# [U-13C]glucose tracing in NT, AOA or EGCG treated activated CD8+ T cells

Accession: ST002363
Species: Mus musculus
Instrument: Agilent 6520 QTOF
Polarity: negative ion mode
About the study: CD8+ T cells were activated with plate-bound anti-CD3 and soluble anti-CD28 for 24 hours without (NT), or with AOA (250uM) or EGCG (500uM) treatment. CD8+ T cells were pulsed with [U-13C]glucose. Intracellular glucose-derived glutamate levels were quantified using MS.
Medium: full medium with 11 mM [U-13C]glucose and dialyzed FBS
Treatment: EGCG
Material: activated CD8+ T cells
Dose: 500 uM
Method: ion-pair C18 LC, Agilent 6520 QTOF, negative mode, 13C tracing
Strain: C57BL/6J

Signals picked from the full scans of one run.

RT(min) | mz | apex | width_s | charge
6.03 | 1161.778 | 2.4e3 | 12 | 1
6.03 | 1229.767 | 2.2e3 | 12 | -
6.03 | 890.332 | 1.4e3 | 12 | -
6.03 | 1195.773 | 2.6e3 | 12 | -
6.03 | 1331.748 | 2.0e3 | 12 | 1
6.03 | 856.336 | 1.9e3 | 10 | 1
6.03 | 1230.271 | 1.3e3 | 13 | -
6.03 | 1501.715 | 1.1e3 | 12 | -
6.03 | 1093.791 | 2.7e3 | 13 | 1
6.03 | 788.846 | 2.2e3 | 9 | -
6.03 | 1297.755 | 2.1e3 | 12 | 1
6.03 | 1060.299 | 1.6e3 | 12 | 2
6.04 | 1059.798 | 3.0e3 | 12 | 1
6.04 | 1263.759 | 2.4e3 | 10 | 1
6.04 | 1399.737 | 1.7e3 | 11 | 1
6.04 | 1467.722 | 1.3e3 | 11 | 1
6.04 | 856.835 | 2.1e3 | 13 | -
6.04 | 1365.742 | 1.8e3 | 12 | -
6.04 | 924.325 | 1.5e3 | 12 | -
6.04 | 1400.728 | 1.2e3 | 5 | -
6.05 | 991.810 | 3.4e3 | 13 | -
6.05 | 890.829 | 2.1e3 | 13 | -
6.05 | 1433.728 | 1.7e3 | 9 | -
6.05 | 1162.282 | 1.3e3 | 12 | -
6.05 | 1026.307 | 1.2e3 | 11 | 2
6.05 | 1196.274 | 1.2e3 | 12 | 2
6.05 | 1269.771 | 1.6e3 | 5 | -
6.05 | 1230.766 | 1.4e3 | 12 | -
6.06 | 745.946 | 1.7e3 | 2 | -
6.06 | 248.053 | 2.9e3 | 2 | -
6.06 | 316.041 | 2.1e3 | 2 | -
6.06 | 609.971 | 2.0e3 | 2 | -
6.06 | 541.984 | 1.7e3 | 2 | -
6.06 | 813.933 | 1.7e3 | 2 | -
6.06 | 180.066 | 1.7e3 | 2 | -
6.06 | 473.995 | 1.5e3 | 2 | -
6.06 | 881.916 | 1.1e3 | 3 | -
6.06 | 1128.288 | 1.1e3 | 13 | -
6.06 | 1106.793 | 1.1e3 | 5 | -
6.07 | 677.959 | 2.0e3 | 2 | -
